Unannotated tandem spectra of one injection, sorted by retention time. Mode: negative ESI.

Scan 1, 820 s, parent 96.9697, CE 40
60.9931 4
78.9591 100
78.9668 34
96.9698 14

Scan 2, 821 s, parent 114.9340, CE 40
71.0501 4
97.9314 34
114.9342 100

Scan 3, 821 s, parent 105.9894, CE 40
50.0629 10
59.9963 100
78.9593 16
105.9893 11

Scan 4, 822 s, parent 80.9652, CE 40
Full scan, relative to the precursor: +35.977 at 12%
51.9596 4
70.0353 4
78.9590 45
80.9653 100

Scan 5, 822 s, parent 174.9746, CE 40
78.9590 44
156.9461 100

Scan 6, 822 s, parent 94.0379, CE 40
59.9442 3
66.0345 4
76.9700 11
94.0379 100

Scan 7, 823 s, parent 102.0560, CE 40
56.9497 100
90.8983 90
102.0558 81

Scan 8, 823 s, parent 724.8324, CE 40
78.9589 16
117.8887 8
156.9459 61
174.9569 84
276.8916 16
336.8682 31
350.9242 10
354.8795 18
372.8914 100
548.8552 14

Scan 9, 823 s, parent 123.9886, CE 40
53.4251 47
57.7852 42
66.5908 48
78.9590 100
100.2247 50
105.5490 44

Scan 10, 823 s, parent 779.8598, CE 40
186.2363 89
298.0386 96
308.0351 92
604.5809 100

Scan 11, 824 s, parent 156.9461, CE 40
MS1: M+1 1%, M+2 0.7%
78.9590 100
138.9357 1
156.9461 81

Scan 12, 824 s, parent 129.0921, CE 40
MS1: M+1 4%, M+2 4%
63.3741 31
98.9230 39
129.0923 100

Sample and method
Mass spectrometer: Thermo Q Exactive HF-X Orbitrap
Method: negative ion data-dependent MS/MS
Run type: pooled QC
Sample: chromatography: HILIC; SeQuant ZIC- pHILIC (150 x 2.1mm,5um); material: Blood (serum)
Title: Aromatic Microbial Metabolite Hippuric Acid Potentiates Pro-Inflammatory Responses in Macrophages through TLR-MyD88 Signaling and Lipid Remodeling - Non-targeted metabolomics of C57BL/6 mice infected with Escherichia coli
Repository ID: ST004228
